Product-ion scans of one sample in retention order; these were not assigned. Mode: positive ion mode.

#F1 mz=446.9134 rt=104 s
++ [5-25%]:
358.2138,403.9314,382.4567,401.1390,281.0149,294.9314,306.9595,349.0433,400.1614,390.9310,178.1340,280.8832,430.9391
+++ [25-60%]:
292.9283,416.9623,132.9242,369.9876,267.0980,291.9174,413.3240,287.1171,361.9035,352.9220,439.9302
++++ [above 60% of base peak]:
399.1032,404.9229,305.1142,386.9117

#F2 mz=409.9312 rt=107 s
++ [5-25%]:
315.9359,331.7747,327.1560
+++ [25-60%]:
274.9229,404.9270,310.9114,292.9249,293.0095,297.9312,134.9255,162.9084,307.0428,328.9643,385.1028,333.9403,343.1196,272.9491
++++ [above 60% of base peak]:
386.9135,256.9106

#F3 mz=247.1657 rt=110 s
++ [5-25%]:
127.0885,125.0982,95.0606,114.0840,97.0743,93.0494,122.1032,190.9750
+++ [25-60%]:
98.0814,112.0777,100.0754,102.0888
++++ [above 60% of base peak]:
111.0938,99.0874

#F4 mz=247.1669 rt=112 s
+ [below 5%]:
102.1297
++ [5-25%]:
99.0749,116.0633,95.0494,203.1346,96.0436,127.0843,114.0561,128.0927,175.7894,130.1270
+++ [25-60%]:
111.0914,100.0761,112.0872
++++ [above 60% of base peak]:
97.0708,98.0782

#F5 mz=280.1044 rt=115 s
++ [5-25%]:
136.0642,243.9533,278.0849,244.3035,119.0323
+++ [25-60%]:
97.0317,95.0487
++++ [above 60% of base peak]:
262.0976

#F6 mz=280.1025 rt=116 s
++ [5-25%]:
263.1209,98.9734,264.0891,95.0531,244.1075
+++ [25-60%]:
137.0959
++++ [above 60% of base peak]:
136.0623,262.0932

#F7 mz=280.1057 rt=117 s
+ [below 5%]:
106.0346,115.0280,132.0573,109.0304,120.0388,109.0735,111.0573,97.0414,264.0887,120.1102,269.3148,262.2653,119.0486,176.9354,130.8823
++ [5-25%]:
262.0917,263.0979,136.0616
++++ [above 60% of base peak]:
280.1045

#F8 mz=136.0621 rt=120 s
++ [5-25%]:
119.1319
+++ [25-60%]:
94.0376,93.0271
++++ [above 60% of base peak]:
119.0309,136.0589

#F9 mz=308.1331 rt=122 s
+ [below 5%]:
290.1345,105.0234,99.0447,121.0426,107.0537,136.0691,115.0475,95.0380,289.0898,224.8520,291.1286,280.2299,147.9830,172.0820,280.0185,258.0872,108.0502,128.1107,104.1187,278.0659,100.1060,272.1147,292.1310,275.7600
++ [5-25%]:
264.1074,306.1143,164.0893
++++ [above 60% of base peak]:
308.1358

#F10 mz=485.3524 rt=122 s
+ [below 5%]:
313.1186,452.1135,330.0225,363.0685,276.1158,335.0034,348.1266,466.8754
++ [5-25%]:
150.1110,278.0838,108.0668,318.1566,219.1100,312.1032,119.1416,277.1562,343.1875,293.1282,469.1127,306.9782,320.1284,109.0522,341.2140,110.0830,303.1472,483.1857
+++ [25-60%]:
102.0883
++++ [above 60% of base peak]:
485.3513

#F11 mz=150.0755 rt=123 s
++ [5-25%]:
133.0469,96.0534,93.0684
+++ [25-60%]:
94.0326,114.0980,125.0367,109.0395
++++ [above 60% of base peak]:
150.0789,108.0367

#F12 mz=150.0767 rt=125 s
+++ [25-60%]:
109.0452,107.0430,94.0347,124.0130,123.0682
++++ [above 60% of base peak]:
108.0378,150.0787

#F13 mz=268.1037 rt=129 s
+ [below 5%]:
236.1521
++ [5-25%]:
251.0930,110.0636,115.0461,133.0782,149.0403,105.0341,250.0842,124.0365,123.0891,239.0835,196.0624,100.0733,108.0423,228.0657,120.0393,126.0158,118.9372,136.9480
+++ [25-60%]:
137.0547,94.0628
++++ [above 60% of base peak]:
136.0565,119.0322

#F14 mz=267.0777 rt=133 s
++ [5-25%]:
99.0510,104.1285
+++ [25-60%]:
133.0497,119.0689,98.9979,190.0037
++++ [above 60% of base peak]:
136.0579,120.0387,94.0370,91.0509,135.0455,148.0622,265.1328

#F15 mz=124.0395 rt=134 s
++ [5-25%]:
104.2480
++++ [above 60% of base peak]:
124.0391

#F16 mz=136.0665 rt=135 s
++ [5-25%]:
121.1409
+++ [25-60%]:
120.0520,94.0309,64.9985
++++ [above 60% of base peak]:
119.0349

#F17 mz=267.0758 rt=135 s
+++ [25-60%]:
160.0573,193.0968,105.0411,121.0708,94.0316,265.1723,130.0752,119.0387,113.0184
++++ [above 60% of base peak]:
136.0613

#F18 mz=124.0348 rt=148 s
++++ [above 60% of base peak]:
124.0386

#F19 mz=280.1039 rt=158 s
+ [below 5%]:
97.0221,136.0883,94.0328,100.0125,144.0580,110.0530,278.1013,263.1008,121.0341,260.1050,149.0756,252.0933,223.2402,110.9313,264.0944,229.1989,262.2943
++ [5-25%]:
262.0901,119.0341,137.0419
++++ [above 60% of base peak]:
280.1041

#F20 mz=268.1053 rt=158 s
+ [below 5%]:
140.9550,118.9473,137.9514,94.9907
++ [5-25%]:
120.0411,128.0591,151.0564,118.0942,128.1108,95.0512,99.0212,121.0455,244.9892,123.0616,108.0458,266.1245,94.0270,126.0523,122.9558,125.1096,253.0875
+++ [25-60%]:
137.0530,124.0351
++++ [above 60% of base peak]:
119.0386,268.1069,136.0610

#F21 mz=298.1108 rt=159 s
+ [below 5%]:
244.0699,268.0678,223.8243,281.2449
++ [5-25%]:
150.0717,281.1092,115.0497,94.0348,137.0468,111.0882,264.0814,96.0482,124.0319,283.1047,129.0192,282.1007
++++ [above 60% of base peak]:
298.1107,136.0608,280.1033

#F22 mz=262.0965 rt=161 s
+ [below 5%]:
260.0665,110.0544,233.0255,197.0814,142.0776,131.0365,126.0337,118.9254,93.0270,107.0422,259.2162
++ [5-25%]:
118.0357,119.0402,97.0180,244.0891,123.0435,115.0500,136.0434,186.1283,99.0877
++++ [above 60% of base peak]:
262.0966

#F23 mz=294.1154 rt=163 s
++ [5-25%]:
134.0577,218.8061,257.0459,279.9305,259.7788,131.0690,120.0400
+++ [25-60%]:
276.1062,114.0922,136.0669,100.0724,292.1068,123.0523,109.0510,133.0848,137.0718,97.0301
++++ [above 60% of base peak]:
150.0770

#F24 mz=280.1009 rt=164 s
+ [below 5%]:
220.1801
++ [5-25%]:
119.0311,133.0515,94.0367,262.1682,131.0303,264.0638,216.0876,184.9029,170.0840,120.0544,261.7708,273.3219,102.0096
+++ [25-60%]:
97.0266,263.0951,137.0688,108.0452
++++ [above 60% of base peak]:
136.0623,262.0955

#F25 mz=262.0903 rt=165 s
++ [5-25%]:
214.0756,189.0294,103.0446
+++ [25-60%]:
121.9614,114.0858,118.0263,97.0275,146.1215,115.9724,200.0851,86.0919,108.0406,120.0407,260.0916,124.0754,244.0777
++++ [above 60% of base peak]:
119.0443

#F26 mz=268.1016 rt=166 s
+ [below 5%]:
137.9995,249.9356,125.0712
++ [5-25%]:
137.0430,124.0682,110.0551,92.0495,122.0765,140.0304,248.0771,94.0403,186.8356,113.9885,135.0446,139.9200,108.0501,133.0290,98.0770,265.8942
+++ [25-60%]:
268.0984,119.0341,266.0790
++++ [above 60% of base peak]:
136.0569

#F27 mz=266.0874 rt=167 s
++ [5-25%]:
60.8948,94.0085,124.0726
+++ [25-60%]:
160.0646,110.0411,106.0691,120.0309,105.0295,131.9705,123.0454,137.0382,122.0689,104.0503,159.0884,174.0580,125.1072,150.0884,138.0607
++++ [above 60% of base peak]:
264.1059,121.0536,119.0378,136.0584

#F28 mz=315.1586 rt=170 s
+ [below 5%]:
298.0921,299.1724,284.3248
++ [5-25%]:
313.1209,297.1401,97.0263,140.0143,126.0537,137.0461,252.0835,296.0916,103.1015,124.0751,299.0798,143.0113,300.1344,311.1699,275.0160,279.2438,283.1176
++++ [above 60% of base peak]:
315.1564,136.0605

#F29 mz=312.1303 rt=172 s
+ [below 5%]:
205.9459,123.0740
++ [5-25%]:
119.0385,137.0381,92.0489,268.1010,263.0886,292.1078,109.0461,96.0371,136.0520,310.0848,310.1853,295.1157,294.1258,101.0495,116.0450,281.0738,279.2202,97.0223,106.0662,168.0882,127.0474,227.0055,111.0441,297.9733
+++ [25-60%]:
280.1134
++++ [above 60% of base peak]:
312.1289

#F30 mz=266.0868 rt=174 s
+ [below 5%]:
108.0316,248.0654,92.0587,117.0633,122.0846,148.0516,110.0605,94.0277,145.0494,161.0722,118.0585,221.1297,135.9362,105.1239,262.8383,93.9788,95.0987,129.1606
++ [5-25%]:
120.0472,136.0643,119.0472,175.0796,174.0686,121.0538,220.0806,137.0704,93.0330
++++ [above 60% of base peak]:
266.0897

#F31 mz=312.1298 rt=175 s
+ [below 5%]:
270.9260,292.1060,102.1272,137.0485,310.1689,279.2514,293.1005,277.1207,310.3662,279.1497,95.0308,298.2308
++ [5-25%]:
97.0278,281.0943,136.0578,280.1089,119.0336,278.0920,294.1219,109.0219,108.9753,296.0840,99.0414,295.0970,96.0407,273.1488,307.7735
++++ [above 60% of base peak]:
312.1311

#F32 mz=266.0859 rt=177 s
++ [5-25%]:
264.1547,101.0143,121.0557,249.0824,118.0355,248.0714,109.0503,146.0446,174.0734,147.1046,135.9502
+++ [25-60%]:
120.0527,136.0605,100.0722,122.0589,95.0609
++++ [above 60% of base peak]:
119.0306,220.0852

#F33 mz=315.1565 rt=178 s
+ [below 5%]:
299.1561,130.0638,280.1069,286.0924,108.0500,253.0243,270.0941,119.0309,110.0932,114.1021,137.1055,128.0435,120.0594,151.0975,269.1533,101.0187,281.1076,298.0213,254.0865
++ [5-25%]:
313.1279,123.0963,297.1368,275.0017,282.1039,274.0429,136.0697,297.8188
++++ [above 60% of base peak]:
315.1552

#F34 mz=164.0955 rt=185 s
++ [5-25%]:
152.0311,124.0413,106.9069,56.0107,120.8814
+++ [25-60%]:
93.0307,108.0415,119.0278,94.0295,92.0199,137.0698,149.1057,109.0177
++++ [above 60% of base peak]:
120.0433,121.0504,105.0696

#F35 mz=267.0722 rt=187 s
++ [5-25%]:
138.9005
+++ [25-60%]:
108.0655
++++ [above 60% of base peak]:
136.0607,101.0517,157.9890,265.1593

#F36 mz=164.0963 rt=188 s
+ [below 5%]:
121.8626
++ [5-25%]:
132.0355,86.0550,122.0527,92.0101,148.0603,104.0467,110.0406,104.8743
+++ [25-60%]:
108.0484,119.0328,95.0561,124.0821,106.0735,123.0783
++++ [above 60% of base peak]:
93.0266,121.0538,94.0354,105.0607,120.0528,107.0294

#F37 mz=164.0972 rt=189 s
++ [5-25%]:
105.0625,119.0384,107.0319,93.0267,122.0683,137.0675,103.0466,152.0240,94.0411,123.0679,162.0722,81.0267,109.0240,96.0494,149.0866,110.1074,95.0041,123.1609
+++ [25-60%]:
164.0947,120.0442,106.0717
++++ [above 60% of base peak]:
121.0502

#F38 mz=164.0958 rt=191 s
++ [5-25%]:
112.0393,109.0555,103.0578,148.0515,104.0557,92.9768
+++ [25-60%]:
94.0327,123.0792,120.0450,96.0534,152.0665,95.0379,119.0349,93.0366,107.0307,135.0506,92.0222
++++ [above 60% of base peak]:
121.0437,105.0629,108.0406,122.0532

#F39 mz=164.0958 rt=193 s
+ [below 5%]:
123.0690,92.9769
++ [5-25%]:
95.0494,109.0360,122.0538,103.0479,149.0691,91.0461,129.0314,135.0517,147.0975,119.0431,152.0250,132.0792,124.0781,92.0156,106.0531
+++ [25-60%]:
94.0354,120.0422,105.0716,108.0395
++++ [above 60% of base peak]:
121.0478,107.0397

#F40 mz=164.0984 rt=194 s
+ [below 5%]:
92.0145,109.9032
++ [5-25%]:
108.0458,119.0619,123.0648,105.0734,79.0459,145.0769,124.0619,96.0710,91.0128,120.1124,147.0935,104.0403,107.0435
+++ [25-60%]:
164.1022,120.0413,94.0351,122.0606
++++ [above 60% of base peak]:
121.0499

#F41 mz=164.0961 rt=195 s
+ [below 5%]:
119.9490,91.9309,152.0292,107.9810
++ [5-25%]:
119.0290,117.0554,107.0551,96.0403,106.9982,135.0651,150.0498,136.0357,94.0420,104.9850,121.9580
+++ [25-60%]:
120.0415,105.0618,93.0285,122.0606
++++ [above 60% of base peak]:
108.0432,121.0475,164.0932

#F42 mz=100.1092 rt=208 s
++ [5-25%]:
73.2484
++++ [above 60% of base peak]:
77.2767

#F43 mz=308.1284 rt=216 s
++ [5-25%]:
290.1024,247.1146,289.0848,305.1656,147.0995,135.0488,218.7644
+++ [25-60%]:
272.1177,164.1028,132.0720,201.9850,221.2812,148.0529,108.0509,113.0210,287.9877
++++ [above 60% of base peak]:
306.1133

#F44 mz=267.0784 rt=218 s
++ [5-25%]:
174.0762,151.0803,119.0772
+++ [25-60%]:
110.0610,113.0295,134.0567,124.0357,107.0723
++++ [above 60% of base peak]:
150.0788

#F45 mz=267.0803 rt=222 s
+++ [25-60%]:
251.0836,124.0900,136.0239
++++ [above 60% of base peak]:
116.0516,157.0708,101.0323,97.9862,123.0653,91.0455,134.0477,265.1629

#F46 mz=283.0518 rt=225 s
++ [5-25%]:
119.1287
+++ [25-60%]:
133.0726,99.9403,131.0602,107.0721,119.0309,186.8206,122.0668,93.0582
++++ [above 60% of base peak]:
264.0718,109.0721,124.0378

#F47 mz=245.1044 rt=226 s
+ [below 5%]:
182.0988,97.0696,108.0857,153.1023,111.0535
++ [5-25%]:
98.0577,126.0747
+++ [25-60%]:
181.0979
++++ [above 60% of base peak]:
125.0698

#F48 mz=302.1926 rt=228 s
++ [5-25%]:
267.8609,219.8913
+++ [25-60%]:
270.0849,284.9329,98.0541
++++ [above 60% of base peak]:
181.0497,107.0452,184.1055,163.0810,111.1078

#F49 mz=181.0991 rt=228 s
+++ [25-60%]:
113.9694,96.9667,106.9930,141.8348,102.9493
++++ [above 60% of base peak]:
97.9650,125.0514,118.0321,95.0567,98.0605,132.0673

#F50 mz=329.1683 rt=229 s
+ [below 5%]:
311.1601,158.0591,312.1858,250.0808,326.1602,327.1795,137.0925,309.1349,93.0625,132.0727,138.0957,302.0581,281.1032,112.0693,111.0875,278.1213,103.0354,110.0600,314.1181,126.1091,267.1693,310.1391,265.1612,135.0573,294.7769,110.8452
++ [5-25%]:
109.0726
++++ [above 60% of base peak]:
329.1696

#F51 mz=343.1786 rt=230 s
+ [below 5%]:
327.1584,254.1014,316.0477,190.0348,321.0205,326.0412,310.1719,316.8153,242.0038,97.0213
++ [5-25%]:
325.1628,281.1900,317.0201,319.0436,169.1102,97.0725,137.0945,109.0775,100.0758,108.0731,125.0402,124.0343,323.0270,317.1220,318.0356,304.0339,313.1290
++++ [above 60% of base peak]:
343.1835

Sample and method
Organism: Bacteria (unidentified marine isolate)
MS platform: micrOTOF-Q II
Insecticidal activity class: C
Extract: ethyl acetate
Medium: A1 liquid medium
Method: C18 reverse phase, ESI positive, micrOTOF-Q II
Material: bacterial culture extract
Study: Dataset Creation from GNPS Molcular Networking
